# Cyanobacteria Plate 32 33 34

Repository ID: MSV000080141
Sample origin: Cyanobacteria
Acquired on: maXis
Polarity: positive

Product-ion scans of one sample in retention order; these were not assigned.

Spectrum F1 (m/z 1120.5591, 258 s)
msms <- data.frame(mz = c(244.134, 260.127, 1120.557, 245.135, 859.422, 877.436, 860.419, 878.433, 487.305, 429.198, 1118.539, 241.138, 318.174, 243.146, 861.423, 879.439, 401.176, 659.311, 430.211),
  RelativeIntensity = c(999, 241, 166, 164, 106, 71, 57, 54, 50, 50, 49, 47, 43, 43, 41, 37, 34, 34, 26))

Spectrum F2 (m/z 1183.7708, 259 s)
msms <- data.frame(mz = c(1183.774, 1056.671, 929.569, 429.269, 1057.673, 802.475, 703.405, 830.507, 556.370, 676.373, 628.398, 1084.702, 803.476, 704.405, 382.302, 576.313, 240.101, 784.464, 376.194, 683.472, 1058.681, 463.219, 657.356, 562.287, 675.374, 558.297, 502.311, 912.560, 559.294, 541.275, 930.567, 244.130, 957.590, 814.518, 255.208, 368.294),
  RelativeIntensity = c(999, 485, 475, 317, 261, 256, 253, 250, 217, 207, 205, 205, 190, 187, 173, 166, 164, 155, 153, 152, 152, 147, 141, 138, 138, 135, 131, 126, 117, 115, 109, 105, 103, 102, 97, 95))

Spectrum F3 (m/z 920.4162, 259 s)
msms <- data.frame(mz = c(229.154, 513.217, 920.415, 285.106, 302.131, 541.210, 694.211, 458.187, 514.216, 487.289, 769.358, 476.196, 542.214, 361.132, 917.340, 303.140, 183.149, 417.227, 448.199, 304.147, 432.168, 571.267, 892.420, 344.109, 334.123, 332.143, 695.209, 286.113, 379.147, 578.247, 770.358, 418.240, 515.235, 305.152, 640.242, 457.272),
  RelativeIntensity = c(999, 948, 863, 486, 484, 368, 347, 307, 295, 274, 259, 204, 187, 176, 159, 145, 140, 132, 132, 115, 105, 100, 99, 93, 92, 91, 90, 86, 84, 81, 76, 75, 74, 69, 69, 66))

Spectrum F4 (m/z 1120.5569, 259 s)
msms <- data.frame(mz = c(244.134, 260.126, 245.137, 1120.554, 859.420, 861.416, 860.423, 429.198, 1118.547, 877.433, 246.141, 611.352, 169.134, 1104.554, 190.087, 463.184, 878.414, 862.422, 1103.551, 401.157, 619.296),
  RelativeIntensity = c(999, 197, 148, 118, 84, 75, 74, 60, 49, 42, 41, 39, 36, 36, 34, 31, 30, 28, 28, 27, 25))

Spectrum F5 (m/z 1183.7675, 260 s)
msms <- data.frame(mz = c(1183.768, 802.466, 929.564, 1056.668, 930.563, 830.499, 558.292, 374.205, 703.407, 803.471, 429.269, 675.366, 382.310, 628.404, 1057.673, 784.460, 556.373, 463.218, 473.309, 683.465, 244.127, 562.286, 411.266, 557.364, 657.360, 684.472, 831.508, 576.306, 501.312, 258.111, 542.261, 481.373, 608.471, 832.504, 813.472, 255.209),
  RelativeIntensity = c(999, 303, 273, 251, 201, 181, 169, 160, 154, 149, 133, 128, 123, 118, 112, 108, 107, 102, 101, 100, 98, 98, 97, 96, 89, 88, 87, 86, 84, 83, 82, 81, 81, 80, 78, 76))

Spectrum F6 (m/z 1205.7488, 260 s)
msms <- data.frame(mz = c(1205.748, 611.849, 611.370, 302.171, 802.470, 657.366),
  RelativeIntensity = c(999, 96, 71, 44, 44, 43))

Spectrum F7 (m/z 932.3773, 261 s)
msms <- data.frame(mz = c(932.378, 513.214, 302.131, 392.173, 285.105, 286.106, 172.111, 278.094, 514.216, 303.134, 487.280, 295.119, 340.146, 515.226, 904.385, 200.106, 391.176, 906.373, 184.038, 905.375, 348.096, 664.237, 624.236, 138.006, 267.094, 914.374, 783.390, 782.387, 723.250, 231.058, 303.251, 496.203, 279.092, 807.327, 676.241, 554.243),
  RelativeIntensity = c(999, 606, 596, 546, 356, 251, 218, 193, 142, 137, 132, 126, 124, 110, 108, 102, 101, 100, 99, 87, 84, 81, 81, 80, 79, 77, 77, 75, 72, 72, 71, 69, 68, 67, 66, 63))

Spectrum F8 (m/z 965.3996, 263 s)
msms <- data.frame(mz = c(513.218, 228.170, 183.147, 211.144, 514.220, 541.210, 285.107, 302.132, 768.370, 738.235, 751.347, 408.168, 965.404, 769.370, 515.216, 770.372, 542.217, 949.379, 948.370, 184.150, 229.178, 638.269, 426.180, 739.242, 752.345, 410.184, 516.220, 184.044, 963.523, 359.209, 961.415, 231.059, 513.301, 495.205, 543.213, 425.195),
  RelativeIntensity = c(999, 601, 515, 457, 423, 280, 274, 254, 238, 199, 169, 160, 145, 119, 115, 114, 113, 111, 105, 100, 95, 81, 79, 74, 74, 70, 70, 64, 64, 64, 64, 63, 63, 62, 60, 58))

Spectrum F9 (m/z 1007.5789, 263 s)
msms <- data.frame(mz = c(1007.580, 736.215, 302.138, 610.299, 546.141, 183.157, 169.104, 230.157),
  RelativeIntensity = c(999, 95, 84, 82, 57, 56, 54, 49))

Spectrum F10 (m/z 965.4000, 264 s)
msms <- data.frame(mz = c(513.216, 228.170, 514.215, 183.147, 302.131, 541.212, 768.371, 948.375, 965.398, 285.105, 211.144, 738.238, 751.342, 426.186, 515.223, 752.342, 950.396, 184.154, 286.110, 303.133, 495.210, 230.170, 769.369, 542.215, 739.229, 408.171, 770.377, 949.375, 608.384, 304.134, 496.217, 487.294, 740.234, 557.277, 229.174, 516.240),
  RelativeIntensity = c(999, 424, 377, 365, 332, 250, 220, 213, 192, 181, 178, 169, 140, 116, 111, 107, 93, 90, 85, 79, 72, 70, 69, 65, 64, 63, 62, 60, 59, 57, 57, 56, 56, 56, 54, 52))

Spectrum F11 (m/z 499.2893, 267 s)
msms <- data.frame(mz = c(499.291, 487.424, 109.103, 205.120, 293.259, 292.240, 279.229, 147.114, 187.151, 497.257, 497.303, 179.174, 163.111, 265.218, 377.335),
  RelativeIntensity = c(999, 85, 82, 77, 72, 71, 63, 62, 62, 58, 58, 55, 47, 47, 46))

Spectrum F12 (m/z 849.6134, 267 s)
msms <- data.frame(mz = c(579.393, 309.174, 327.184, 580.398, 291.164, 345.196, 310.178, 328.187, 581.397, 561.380, 292.167, 327.232, 543.372, 329.187, 562.392, 346.198, 314.169, 582.395, 583.390, 295.151, 575.364, 311.170, 578.403, 579.195, 350.289, 293.165, 313.175, 342.158, 488.292, 581.243, 228.177, 341.161, 292.237, 347.205),
  RelativeIntensity = c(999, 764, 507, 279, 257, 180, 148, 126, 65, 63, 43, 32, 32, 31, 25, 23, 21, 21, 19, 18, 17, 16, 16, 15, 15, 15, 14, 14, 13, 13, 13, 12, 11, 10))

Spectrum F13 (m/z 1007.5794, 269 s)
msms <- data.frame(mz = c(1007.578, 487.291, 986.600, 988.405, 513.225, 739.395, 373.228, 985.596, 281.186, 987.601, 991.387),
  RelativeIntensity = c(999, 25, 23, 18, 12, 12, 11, 11, 11, 11, 10))

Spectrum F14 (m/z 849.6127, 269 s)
msms <- data.frame(mz = c(579.394, 309.174, 327.186, 580.396, 487.288, 345.195, 291.165, 310.177, 328.187, 581.395, 562.388, 292.166, 488.290, 575.327, 847.337, 311.169, 346.199, 561.378, 544.359, 425.222, 531.236, 513.292, 535.292, 257.148),
  RelativeIntensity = c(999, 792, 702, 329, 321, 301, 264, 220, 175, 108, 106, 104, 101, 54, 47, 46, 46, 44, 38, 35, 34, 34, 33, 33))

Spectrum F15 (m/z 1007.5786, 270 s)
msms <- data.frame(mz = c(1007.578, 986.600, 487.291, 282.191, 992.381, 545.246, 281.182, 541.215, 985.603, 513.214, 263.141, 1004.329, 806.340, 988.388, 544.150, 1005.579, 987.607, 389.200),
  RelativeIntensity = c(999, 28, 23, 21, 20, 18, 18, 18, 18, 17, 15, 15, 14, 14, 13, 13, 12, 12))

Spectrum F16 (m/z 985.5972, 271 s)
msms <- data.frame(mz = c(513.215, 790.356, 791.358, 183.149, 228.170, 966.381, 985.597, 514.221, 263.141, 267.169, 967.386, 302.131, 211.144, 164.108, 426.182, 541.208, 419.239, 768.381, 229.171, 515.215, 418.236, 968.379, 281.184, 235.146, 739.218, 331.167, 171.113, 285.105, 949.380, 948.369, 143.117, 969.391, 212.147, 370.236, 519.223, 220.092),
  RelativeIntensity = c(999, 920, 551, 498, 486, 429, 391, 383, 298, 268, 257, 252, 226, 212, 200, 199, 159, 159, 153, 152, 150, 145, 145, 140, 138, 128, 127, 125, 115, 101, 99, 97, 95, 95, 89, 89))

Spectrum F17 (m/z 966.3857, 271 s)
msms <- data.frame(mz = c(513.218, 228.171, 183.149, 302.133, 514.219, 211.145, 541.211, 285.106, 966.384, 426.181, 768.376, 769.374, 739.223, 229.173, 542.215, 948.372, 303.136, 286.110, 515.222, 751.346, 740.222, 949.372, 487.289, 184.153, 427.183, 741.218, 752.353, 212.150, 408.170, 287.108, 495.205, 428.184, 950.372, 543.213, 313.156, 231.058),
  RelativeIntensity = c(999, 866, 582, 367, 329, 312, 303, 256, 227, 159, 149, 139, 132, 123, 115, 107, 92, 80, 79, 76, 70, 67, 59, 47, 47, 46, 46, 39, 35, 35, 34, 32, 32, 31, 31, 30))

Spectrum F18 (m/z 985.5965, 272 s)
msms <- data.frame(mz = c(790.355, 513.218, 228.171, 966.389, 514.220, 183.151, 791.359, 985.599, 211.144, 541.211, 967.386, 302.133, 263.139, 768.371, 948.374, 968.391, 515.222, 285.105, 229.170, 267.171, 542.215, 426.183, 164.108, 751.347, 949.377, 969.385, 235.145, 333.178, 408.172, 184.153, 792.359, 227.137, 543.210, 303.133, 950.373, 739.222),
  RelativeIntensity = c(999, 749, 639, 449, 321, 316, 314, 289, 277, 253, 195, 191, 142, 131, 131, 129, 127, 119, 109, 107, 101, 95, 88, 85, 84, 80, 77, 74, 67, 66, 65, 64, 63, 62, 58, 51))

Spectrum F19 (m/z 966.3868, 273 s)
msms <- data.frame(mz = c(513.218, 228.171, 183.150, 302.133, 541.212, 966.387, 211.145, 514.220, 285.106, 426.182, 739.224, 768.375, 948.374, 229.173, 769.377, 303.135, 949.373, 740.227, 751.347, 542.216, 515.217, 427.183, 950.370, 184.152, 286.109, 408.170, 770.376, 752.352, 495.208, 131.117, 231.059, 741.218, 304.134, 184.042, 212.147, 409.177),
  RelativeIntensity = c(999, 862, 522, 471, 347, 337, 335, 334, 249, 224, 210, 193, 123, 118, 113, 112, 112, 102, 93, 86, 85, 67, 61, 55, 54, 47, 47, 43, 41, 36, 36, 34, 34, 27, 24, 24))

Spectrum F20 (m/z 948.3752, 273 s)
msms <- data.frame(mz = c(487.288, 303.254, 488.292, 302.130, 482.331, 285.241, 410.207, 303.134, 465.310, 211.204, 285.112),
  RelativeIntensity = c(999, 161, 150, 124, 108, 88, 80, 58, 57, 51, 40))

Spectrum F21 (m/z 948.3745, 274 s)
msms <- data.frame(mz = c(487.287, 303.255, 211.207, 488.292, 302.131, 285.244, 482.334, 211.140, 285.109, 303.136, 357.146, 184.153, 724.228, 932.376, 944.382, 228.176, 489.321, 513.210, 465.320, 415.222, 482.289, 313.096),
  RelativeIntensity = c(999, 217, 178, 166, 157, 155, 109, 99, 81, 78, 76, 73, 71, 69, 69, 68, 66, 65, 58, 57, 56, 53))

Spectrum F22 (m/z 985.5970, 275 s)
msms <- data.frame(mz = c(513.217, 790.356, 228.171, 985.596, 164.106, 211.144, 183.149, 791.356, 267.172, 263.138, 302.132, 966.384, 514.219, 171.112, 235.146, 541.212, 227.140, 967.391, 298.213, 281.187, 319.164, 948.361, 285.106, 274.144, 418.230, 303.139, 333.177, 437.272, 792.373, 404.217, 419.242, 653.427, 268.172, 751.348, 220.099, 229.172),
  RelativeIntensity = c(999, 814, 657, 568, 351, 324, 323, 317, 303, 293, 241, 240, 231, 224, 179, 176, 149, 149, 149, 135, 131, 130, 128, 123, 122, 101, 96, 90, 90, 87, 86, 85, 84, 84, 81, 75))

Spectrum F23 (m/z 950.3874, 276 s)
msms <- data.frame(mz = c(487.288, 488.291, 303.253, 302.133, 285.240, 489.291, 183.148, 950.381, 304.257, 285.107, 228.170, 211.206, 723.230, 482.326, 557.284, 365.126, 330.125, 485.269, 195.120, 415.216, 695.237, 430.272, 487.211, 932.366, 366.106, 933.398, 514.216, 558.301, 513.214, 724.231, 392.183, 484.273, 935.365, 697.246, 211.147, 416.229),
  RelativeIntensity = c(999, 238, 113, 95, 67, 61, 54, 54, 47, 45, 42, 41, 36, 33, 26, 25, 21, 21, 19, 18, 18, 17, 17, 16, 16, 16, 15, 15, 15, 15, 14, 14, 14, 13, 13, 13))

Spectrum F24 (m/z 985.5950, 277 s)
msms <- data.frame(mz = c(985.597, 164.106, 790.358, 513.215, 267.170, 263.139, 228.170, 281.185, 298.213, 966.380, 418.232, 333.179, 227.141, 791.357, 235.143, 211.143, 541.214, 356.215, 302.133, 370.231, 171.113, 183.151, 404.219, 274.144, 282.192, 514.219, 192.101, 220.096, 967.388, 268.173, 319.163, 184.156, 217.156, 209.127, 213.123, 143.116),
  RelativeIntensity = c(999, 785, 721, 670, 606, 589, 548, 359, 282, 280, 274, 263, 260, 242, 232, 217, 198, 197, 184, 180, 179, 165, 161, 160, 156, 147, 146, 136, 136, 133, 133, 110, 107, 107, 107, 102))

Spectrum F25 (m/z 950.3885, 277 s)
msms <- data.frame(mz = c(487.288, 488.290, 302.133, 228.173, 183.148, 723.226, 303.252, 285.107, 285.241, 724.230, 366.109, 695.233, 933.385, 211.205, 489.292, 211.144, 950.388, 304.258, 932.375, 696.248, 486.237, 184.153, 465.303, 487.232, 415.215, 395.111, 134.096, 229.169, 212.211, 411.191, 485.764, 394.107, 303.137, 280.037, 330.120, 540.261),
  RelativeIntensity = c(999, 237, 120, 101, 95, 75, 75, 70, 58, 54, 48, 46, 45, 45, 44, 43, 41, 38, 38, 30, 27, 24, 24, 22, 22, 22, 22, 22, 21, 21, 21, 21, 20, 19, 19, 18))

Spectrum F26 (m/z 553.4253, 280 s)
msms <- data.frame(mz = c(553.425, 517.405, 145.101, 333.275, 535.409, 159.112, 321.281, 173.135, 187.148, 187.116, 231.141, 299.198, 301.205, 195.120, 119.087, 223.153, 307.260, 107.083, 244.142, 199.152, 211.149, 219.134, 257.190, 279.232, 121.100, 129.070, 132.090, 209.155, 200.102, 117.069, 105.069, 518.408),
  RelativeIntensity = c(999, 120, 117, 112, 107, 106, 97, 94, 90, 89, 89, 83, 83, 80, 77, 75, 75, 73, 71, 61, 59, 55, 55, 55, 54, 54, 53, 52, 51, 50, 49, 49))

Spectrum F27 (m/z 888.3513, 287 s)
msms <- data.frame(mz = c(229.155, 303.090, 285.105, 660.204, 302.132, 661.207, 231.058, 230.158, 888.355, 304.093, 247.030, 558.276, 303.131, 286.107, 331.087, 559.268, 236.012, 662.206, 560.286, 183.150, 184.048, 632.214, 285.143, 512.775, 633.202, 330.121, 305.088, 325.134, 132.100, 287.102, 358.047, 232.063, 105.070, 634.203, 885.562),
  RelativeIntensity = c(999, 749, 492, 419, 361, 193, 135, 122, 121, 105, 99, 93, 86, 84, 79, 70, 67, 60, 49, 45, 45, 43, 41, 41, 41, 37, 35, 35, 35, 35, 34, 25, 25, 24, 24))

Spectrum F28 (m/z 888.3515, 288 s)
msms <- data.frame(mz = c(229.155, 303.091, 285.106, 302.132, 660.206, 888.354, 661.208, 304.093, 230.158, 558.273, 231.058, 286.109, 662.203, 331.085, 303.132, 632.208, 247.028, 184.042, 305.092, 236.013, 304.129, 330.122, 559.276, 633.214, 332.086, 231.163, 663.204, 560.264, 233.051, 287.103, 235.032, 185.049, 218.004, 232.160, 132.099, 267.097),
  RelativeIntensity = c(999, 614, 434, 425, 324, 177, 160, 149, 121, 115, 89, 82, 78, 77, 74, 68, 62, 51, 49, 43, 32, 29, 29, 26, 23, 23, 23, 22, 20, 19, 18, 18, 17, 16, 16, 14))

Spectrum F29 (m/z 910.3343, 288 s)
msms <- data.frame(mz = c(910.335, 229.157, 654.195, 798.253, 797.247, 302.134, 304.092, 304.124, 661.200, 655.201, 305.151, 580.254, 601.265, 230.160, 558.273, 450.180, 487.290, 890.350, 700.200, 660.204, 371.213),
  RelativeIntensity = c(999, 308, 264, 149, 139, 129, 122, 97, 95, 84, 82, 79, 76, 75, 75, 72, 72, 71, 70, 56, 52))

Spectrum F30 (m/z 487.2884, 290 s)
msms <- data.frame(mz = c(487.287, 154.086, 133.100, 470.296, 199.018, 197.132, 211.141),
  RelativeIntensity = c(999, 98, 73, 63, 61, 52, 52))

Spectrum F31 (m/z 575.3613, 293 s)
msms <- data.frame(mz = c(291.192, 325.170, 292.197, 575.360, 307.166, 343.177, 309.208, 309.165, 311.201, 155.108, 308.163, 277.212),
  RelativeIntensity = c(999, 263, 250, 242, 206, 181, 170, 169, 165, 124, 112, 102))

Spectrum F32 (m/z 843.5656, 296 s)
msms <- data.frame(mz = c(575.362, 343.179, 576.364, 325.170, 579.287, 344.186, 363.215, 331.282, 307.160, 308.164, 345.185, 577.368, 326.177, 155.112, 501.298, 574.323, 277.175, 366.197, 499.271, 579.361, 364.214, 513.304, 313.277, 573.343, 187.112, 332.284),
  RelativeIntensity = c(999, 552, 459, 267, 131, 116, 115, 103, 97, 77, 63, 59, 57, 55, 53, 50, 47, 45, 44, 41, 41, 39, 38, 37, 35, 34))

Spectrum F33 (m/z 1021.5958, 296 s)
msms <- data.frame(mz = c(1021.594, 244.135, 1019.579, 1001.629),
  RelativeIntensity = c(999, 48, 43, 38))

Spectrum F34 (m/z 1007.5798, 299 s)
msms <- data.frame(mz = c(1007.579, 513.298, 987.609, 986.605, 263.136, 514.308, 985.603, 921.512, 164.108, 267.168, 519.270, 356.224, 227.140, 101.119, 880.523, 281.188, 408.244, 1005.415),
  RelativeIntensity = c(999, 26, 23, 18, 14, 13, 13, 13, 11, 11, 9, 9, 8, 7, 7, 6, 6, 6))

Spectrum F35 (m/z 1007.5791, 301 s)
msms <- data.frame(mz = c(1007.580, 986.607, 263.137, 985.587, 418.236, 267.169, 513.299, 1004.543, 1005.603, 921.496, 1004.325, 663.376, 598.344, 363.217, 989.579, 393.199, 591.301, 183.146),
  RelativeIntensity = c(999, 23, 16, 13, 12, 11, 11, 9, 9, 9, 9, 8, 8, 8, 7, 7, 7, 6))

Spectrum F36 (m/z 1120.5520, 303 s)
msms <- data.frame(mz = c(244.134, 245.135, 1120.552, 990.453, 877.426, 528.268, 1118.547, 501.197, 991.426, 298.162, 529.193, 879.428, 756.349, 878.455, 875.418),
  RelativeIntensity = c(999, 234, 143, 118, 114, 75, 73, 61, 51, 48, 46, 43, 40, 38, 37))

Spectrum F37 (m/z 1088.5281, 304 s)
msms <- data.frame(mz = c(244.134, 845.403, 245.136, 1088.527, 846.409, 228.171, 302.131, 847.420, 616.284, 641.353, 872.422, 541.207, 660.364, 480.175, 847.358, 514.215, 241.142, 887.451, 285.108, 399.185),
  RelativeIntensity = c(999, 322, 171, 146, 88, 73, 65, 61, 54, 44, 44, 44, 39, 39, 39, 38, 31, 30, 27, 27))

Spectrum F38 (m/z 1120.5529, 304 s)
msms <- data.frame(mz = c(244.133, 245.137, 877.433, 1120.557, 878.434, 219.101, 260.126, 501.211, 859.398, 875.404, 879.432, 529.193, 590.373, 991.439, 1118.549),
  RelativeIntensity = c(999, 304, 108, 103, 68, 65, 61, 57, 55, 55, 52, 48, 47, 47, 41))

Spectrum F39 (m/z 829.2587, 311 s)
msms <- data.frame(mz = c(737.212, 738.213, 739.203, 709.215, 711.210, 491.138, 829.249, 463.142, 740.211, 710.218, 531.132, 683.214, 681.220, 682.226, 712.212, 493.141, 494.155, 708.218, 547.166, 464.144, 465.152, 533.133, 503.136, 737.302, 565.176, 466.150, 691.205, 467.152, 532.134, 564.173, 738.321, 578.156, 549.165, 575.156, 522.174, 741.201),
  RelativeIntensity = c(999, 425, 345, 327, 255, 248, 223, 208, 206, 185, 167, 147, 146, 126, 116, 112, 105, 96, 93, 87, 87, 86, 84, 84, 80, 80, 79, 75, 75, 72, 67, 67, 66, 63, 61, 61))

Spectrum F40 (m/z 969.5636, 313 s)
msms <- data.frame(mz = c(430.269, 317.187, 134.095, 431.270, 318.188, 211.143, 653.385, 135.097, 331.174, 512.227, 156.101, 276.182, 281.186, 654.391, 322.211, 703.360, 228.169, 356.232, 767.382, 513.209, 244.132, 197.134, 435.292, 142.087, 183.150, 751.482, 541.212),
  RelativeIntensity = c(999, 577, 473, 377, 205, 115, 110, 109, 81, 81, 80, 78, 78, 77, 76, 75, 70, 67, 59, 55, 53, 52, 49, 48, 48, 48, 47))
